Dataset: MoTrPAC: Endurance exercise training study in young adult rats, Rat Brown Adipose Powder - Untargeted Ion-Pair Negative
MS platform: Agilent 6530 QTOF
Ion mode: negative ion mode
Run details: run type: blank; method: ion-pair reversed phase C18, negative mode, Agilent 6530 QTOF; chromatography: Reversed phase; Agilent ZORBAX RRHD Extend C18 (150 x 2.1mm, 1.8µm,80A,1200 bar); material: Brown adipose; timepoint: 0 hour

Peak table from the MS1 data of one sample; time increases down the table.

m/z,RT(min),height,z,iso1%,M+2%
526.964,7.00,1.7e3,-,-,-
716.933,7.00,1.6e3,-,-,-
435.954,7.00,1.5e3,-,-,-
210.929,7.02,2.1e3,-,-,-
541.975,7.02,2.0e3,-,-,-
346.944,7.02,1.9e3,-,-,-
301.008,7.02,1.8e3,-,-,-
174.994,7.02,1.6e3,-,-,-
643.922,7.02,1.5e3,-,-,-
179.964,7.04,3.0e3,-,-,-
552.886,7.04,1.9e3,-,-,-
527.947,7.04,1.9e3,-,-,-
637.898,7.04,1.6e3,-,-,-
528.914,7.04,1.5e3,-,-,-
458.960,7.05,2.4e3,-,-,-
477.951,7.05,2.1e3,-,-,-
321.950,7.05,1.9e3,-,-,-
445.944,7.05,1.7e3,-,-,-
407.186,7.05,1.6e3,-,-,-
237.971,7.07,2.5e3,-,-,-
161.914,7.07,1.8e3,-,-,-
475.970,7.07,1.5e3,-,-,-
601.938,7.09,3.1e3,-,-,-
577.932,7.09,1.8e3,-,-,-
386.962,7.09,1.6e3,-,-,-
376.209,7.09,1.5e3,-,-,-
722.949,7.10,3.4e3,-,-,-
239.948,7.10,2.1e3,-,-,-
523.964,7.10,2.1e3,-,-,-
602.947,7.10,2.0e3,-,-,-
542.946,7.10,1.5e3,-,-,-
201.906,7.12,3.4e3,-,-,-
225.995,7.12,2.4e3,-,-,-
550.892,7.12,1.7e3,-,-,-
603.927,7.12,1.7e3,-,-,-
644.987,7.12,1.6e3,-,-,-
496.938,7.12,1.6e3,-,-,-
500.961,7.14,2.4e3,-,-,-
624.935,7.14,1.8e3,-,-,-
656.948,7.14,1.7e3,-,-,-
